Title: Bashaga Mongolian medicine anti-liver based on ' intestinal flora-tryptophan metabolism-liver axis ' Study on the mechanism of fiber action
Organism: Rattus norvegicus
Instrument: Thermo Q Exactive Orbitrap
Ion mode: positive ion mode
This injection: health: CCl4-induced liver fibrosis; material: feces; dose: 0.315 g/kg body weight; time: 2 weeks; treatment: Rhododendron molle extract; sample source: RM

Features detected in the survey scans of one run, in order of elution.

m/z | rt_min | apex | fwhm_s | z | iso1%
245.2259 | 11.42 | 7.3e5 | 13 | - | -
112.5200 | 11.42 | 5.9e5 | 28 | - | -
341.2675 | 11.42 | 4.0e5 | 9 | - | -
385.3466 | 11.42 | 3.2e5 | 17 | - | -
498.8255 | 11.46 | 2.5e6 | 9 | 2 | 40
496.3477 | 11.46 | 1.9e6 | 9 | - | -
643.9113 | 11.46 | 1.6e6 | 9 | 2 | 58
633.4535 | 11.46 | 1.5e6 | 9 | - | -
935.5898 | 11.46 | 1.5e6 | 6 | - | -
974.6606 | 11.46 | 1.4e6 | 9 | - | -
663.4467 | 11.46 | 1.4e6 | 9 | 2 | 51
677.4788 | 11.46 | 1.3e6 | 9 | - | -
382.3312 | 11.46 | 1.0e6 | 17 | - | -
291.2679 | 11.46 | 9.2e5 | 11 | - | -
501.3031 | 11.46 | 8.7e5 | 6 | - | -
401.3414 | 11.46 | 6.7e5 | 13 | - | -
457.3656 | 11.46 | 6.4e5 | 11 | - | -
309.2421 | 11.46 | 6.1e5 | 13 | - | -
299.1463 | 11.46 | 2.8e5 | 30 | - | -
129.1468 | 11.46 | 2.6e5 | 19 | - | -
396.3342 | 11.46 | 1.9e5 | 15 | - | -
886.6084 | 11.50 | 2.6e6 | 6 | 1 | 47
441.3725 | 11.50 | 1.8e6 | 17 | 1 | 26
423.3618 | 11.50 | 1.7e6 | 17 | 1 | 46
891.5639 | 11.50 | 1.6e6 | 8 | 1 | 43
542.3896 | 11.50 | 1.2e6 | 6 | - | -
476.4096 | 11.50 | 1.0e6 | 9 | - | -
399.3983 | 11.50 | 9.6e5 | 28 | 1 | 33
566.8815 | 11.50 | 5.0e5 | 9 | 2 | 84
393.3150 | 11.50 | 4.7e5 | 13 | - | -
475.3401 | 11.50 | 4.5e5 | 21 | - | -
314.2512 | 11.50 | 3.8e5 | 9 | - | -
287.2730 | 11.50 | 2.5e5 | 15 | - | -
842.5824 | 11.53 | 2.4e6 | 8 | - | -
847.5378 | 11.53 | 1.7e6 | 11 | - | -
602.3632 | 11.53 | 1.3e6 | 8 | 1 | 29
589.4276 | 11.53 | 1.0e6 | 8 | - | -
379.3357 | 11.53 | 6.9e5 | 13 | - | -
558.3372 | 11.57 | 2.2e6 | 8 | 2 | 57
580.3499 | 11.57 | 1.8e6 | 8 | - | -
803.5116 | 11.57 | 1.7e6 | 8 | - | -
296.2946 | 11.57 | 1.6e6 | 8 | - | -
371.1011 | 11.57 | 1.6e6 | 8 | - | -
445.3312 | 11.57 | 1.4e6 | 8 | - | -
498.3632 | 11.57 | 1.3e6 | 8 | - | -
501.3752 | 11.57 | 1.3e6 | 8 | - | -
483.3079 | 11.57 | 1.2e6 | 8 | - | -
554.1759 | 11.57 | 1.0e6 | 8 | - | -
522.8547 | 11.57 | 9.6e5 | 8 | - | -
429.3362 | 11.57 | 9.4e5 | 15 | - | -
545.4017 | 11.57 | 9.2e5 | 8 | - | -
544.8678 | 11.57 | 6.6e5 | 11 | - | -
661.4068 | 11.57 | 4.6e5 | 19 | - | -
381.3511 | 11.57 | 3.9e5 | 17 | - | -
485.3241 | 11.57 | 3.7e5 | 8 | - | -
291.2317 | 11.57 | 2.9e5 | 79 | - | -
536.3242 | 11.60 | 2.5e6 | 8 | - | -
754.5295 | 11.60 | 1.7e6 | 8 | - | -
452.3944 | 11.60 | 1.5e6 | 8 | - | -
200.2284 | 11.60 | 1.5e6 | 71 | - | -
759.4854 | 11.60 | 1.5e6 | 8 | - | -
643.4542 | 11.60 | 1.0e6 | 41 | - | -
457.3499 | 11.60 | 1.0e6 | 8 | - | -
500.8417 | 11.60 | 9.7e5 | 8 | - | -
233.1898 | 11.60 | 9.5e5 | 8 | - | -
191.1793 | 11.60 | 8.9e5 | 11 | - | -
408.3683 | 11.60 | 8.6e5 | 6 | - | -
413.3240 | 11.60 | 8.3e5 | 8 | - | -
231.2107 | 11.60 | 5.3e5 | 13 | - | -
201.1637 | 11.60 | 4.5e5 | 8 | - | -
631.4542 | 11.60 | 4.4e5 | 17 | - | -
261.2212 | 11.60 | 4.1e5 | 11 | - | -
457.3298 | 11.60 | 3.9e5 | 13 | - | -
243.2107 | 11.60 | 3.2e5 | 13 | - | -
827.5506 | 11.60 | 2.0e5 | 19 | - | -
189.1637 | 11.64 | 2.3e6 | 11 | - | -
177.1638 | 11.64 | 1.8e6 | 11 | - | -
203.1794 | 11.64 | 1.6e6 | 8 | - | -
193.1587 | 11.64 | 1.5e6 | 13 | - | -
315.2682 | 11.64 | 1.3e6 | 8 | - | -
229.1949 | 11.64 | 1.1e6 | 8 | - | -
175.1482 | 11.64 | 1.0e6 | 8 | - | -
514.8129 | 11.64 | 9.8e5 | 8 | - | -
163.1481 | 11.64 | 8.2e5 | 11 | - | -
257.2263 | 11.64 | 7.4e5 | 11 | - | -
369.2970 | 11.64 | 7.2e5 | 8 | - | -
133.1013 | 11.64 | 6.7e5 | 13 | - | -
205.1951 | 11.64 | 6.0e5 | 15 | - | -
161.1325 | 11.64 | 5.8e5 | 8 | - | -
638.5345 | 11.64 | 5.5e5 | 75 | - | -
109.1016 | 11.64 | 5.3e5 | 11 | - | -
179.1794 | 11.64 | 3.7e5 | 8 | - | -
121.1013 | 11.64 | 3.6e5 | 19 | - | -
737.5001 | 11.64 | 3.6e5 | 11 | - | -
382.2434 | 11.64 | 3.2e5 | 51 | - | -
497.3235 | 11.64 | 2.9e5 | 26 | - | -
613.4433 | 11.67 | 2.4e6 | 30 | 1 | 46
677.4967 | 11.67 | 1.8e6 | 9 | 1 | 42
165.0910 | 11.67 | 1.7e6 | 17 | - | -
643.4899 | 11.67 | 1.7e6 | 62 | - | -
846.6137 | 11.67 | 1.6e6 | 9 | - | -
425.3413 | 11.67 | 9.6e5 | 9 | 1 | 46
489.8202 | 11.67 | 9.3e5 | 11 | - | -
577.4107 | 11.67 | 9.2e5 | 6 | 2 | 79
452.3620 | 11.67 | 7.6e5 | 9 | - | -
395.2201 | 11.67 | 6.1e5 | 9 | - | -
567.5131 | 11.67 | 4.1e5 | 26 | - | -
324.2013 | 11.67 | 3.9e5 | 45 | - | -
497.3602 | 11.67 | 3.7e5 | 23 | - | -
571.3970 | 11.67 | 3.3e5 | 11 | - | -
871.5766 | 11.67 | 1.9e5 | 21 | - | -
802.5880 | 11.71 | 2.0e6 | 6 | - | -
555.3982 | 11.71 | 2.0e6 | 9 | 2 | 44
575.4665 | 11.71 | 1.1e6 | 38 | - | -
558.3775 | 11.71 | 9.0e5 | 11 | - | -
851.5699 | 11.71 | 7.3e5 | 9 | - | -
556.5297 | 11.71 | 4.5e5 | 26 | - | -
573.4504 | 11.71 | 4.1e5 | 34 | - | -
590.4752 | 11.71 | 3.8e5 | 17 | - | -
295.2266 | 11.71 | 2.1e5 | 26 | - | -
758.5612 | 11.74 | 2.3e6 | 6 | - | -
535.8625 | 11.74 | 1.6e6 | 6 | - | -
354.3362 | 11.74 | 9.1e5 | 6 | - | -
485.2492 | 11.74 | 3.1e5 | 28 | - | -
640.5144 | 11.74 | 2.7e5 | 26 | - | -
165.9829 | 11.74 | 2.2e5 | 15 | - | -
639.5382 | 11.74 | 2.2e5 | 32 | - | -
511.3713 | 11.78 | 2.4e6 | 11 | 1 | 25
736.5193 | 11.78 | 2.4e6 | 6 | 1 | 45
513.8491 | 11.78 | 2.1e6 | 9 | - | -
714.5353 | 11.78 | 2.0e6 | 6 | - | -
396.3470 | 11.78 | 1.9e6 | 15 | 1 | 35
491.8357 | 11.78 | 1.3e6 | 9 | - | -
141.9586 | 11.78 | 3.3e5 | 15 | - | -
378.3362 | 11.82 | 2.6e6 | 6 | - | -
960.6813 | 11.82 | 2.1e6 | 9 | 1 | 51
697.4482 | 11.82 | 1.4e6 | 9 | 1 | 48
526.5192 | 11.82 | 1.4e6 | 26 | 1 | 44
692.4931 | 11.82 | 1.1e6 | 9 | - | -
384.3467 | 11.82 | 1.1e6 | 17 | - | -
653.4217 | 11.82 | 7.9e5 | 9 | - | -
489.3573 | 11.82 | 6.3e5 | 15 | - | -
401.3413 | 11.82 | 3.3e5 | 21 | - | -
419.3514 | 11.85 | 2.3e6 | 9 | - | -
921.6105 | 11.85 | 2.1e6 | 9 | 1 | 52
626.4822 | 11.85 | 1.6e6 | 6 | 1 | 26
395.3129 | 11.85 | 1.4e6 | 6 | - | -
452.3620 | 11.85 | 1.4e6 | 11 | - | -
511.3027 | 11.85 | 1.3e6 | 6 | - | -
585.3673 | 11.85 | 8.3e5 | 6 | - | -
425.3776 | 11.85 | 7.9e5 | 15 | - | -
467.3497 | 11.85 | 4.9e5 | 11 | - | -
621.4704 | 11.85 | 4.3e5 | 15 | - | -
443.3882 | 11.85 | 3.8e5 | 11 | - | -
570.4215 | 11.85 | 2.6e5 | 17 | - | -
547.3968 | 11.85 | 2.5e5 | 28 | - | -
670.3632 | 11.85 | 2.2e5 | 21 | - | -
447.2559 | 11.85 | 2.2e5 | 13 | - | -
385.2559 | 11.85 | 1.9e5 | 13 | - | -
245.1898 | 11.89 | 2.3e6 | 9 | - | -
877.5845 | 11.89 | 2.3e6 | 9 | - | -
313.2521 | 11.89 | 1.4e6 | 9 | - | -
219.1742 | 11.89 | 1.3e6 | 9 | - | -
391.3351 | 11.89 | 1.1e6 | 9 | - | -
177.1636 | 11.89 | 1.1e6 | 11 | - | -
175.1482 | 11.89 | 1.0e6 | 11 | - | -
259.2053 | 11.89 | 8.8e5 | 9 | - | -
548.5006 | 11.89 | 7.6e5 | 11 | 1 | 43
215.1792 | 11.89 | 6.8e5 | 11 | - | -
415.3204 | 11.89 | 3.2e5 | 15 | - | -
412.3654 | 11.92 | 2.5e6 | 9 | - | -
647.4849 | 11.92 | 2.0e6 | 11 | 1 | 41
439.3569 | 11.92 | 1.8e6 | 9 | 1 | 30
411.3077 | 11.92 | 1.8e6 | 6 | - | -
189.1637 | 11.92 | 1.5e6 | 9 | - | -
469.3286 | 11.92 | 1.3e6 | 9 | 1 | 33
429.3364 | 11.92 | 1.3e6 | 9 | - | -
573.4122 | 11.92 | 9.3e5 | 17 | 1 | 33
395.3306 | 11.92 | 7.0e5 | 9 | - | -
629.4729 | 11.92 | 6.8e5 | 15 | 1 | 44
193.1586 | 11.92 | 6.4e5 | 9 | - | -
597.4488 | 11.92 | 5.8e5 | 13 | - | -
644.4569 | 11.92 | 5.4e5 | 41 | - | -
427.3189 | 11.92 | 5.1e5 | 9 | - | -
507.2311 | 11.92 | 4.7e5 | 15 | - | -
468.3533 | 11.92 | 4.5e5 | 24 | - | -
601.4442 | 11.92 | 4.3e5 | 24 | - | -
133.1012 | 11.92 | 4.2e5 | 9 | - | -
161.1324 | 11.92 | 4.1e5 | 9 | - | -
626.4460 | 11.92 | 3.9e5 | 17 | - | -
433.3303 | 11.92 | 3.8e5 | 15 | - | -
673.4635 | 11.92 | 3.7e5 | 17 | - | -
397.3098 | 11.92 | 3.4e5 | 21 | - | -
592.5266 | 11.92 | 3.3e5 | 15 | - | -
599.4097 | 11.92 | 3.3e5 | 11 | - | -
205.1950 | 11.92 | 3.2e5 | 9 | - | -
689.4942 | 11.92 | 2.6e5 | 13 | - | -
465.1646 | 11.92 | 2.3e5 | 28 | - | -
584.4214 | 11.92 | 2.2e5 | 21 | - | -
589.4452 | 11.92 | 2.1e5 | 19 | - | -
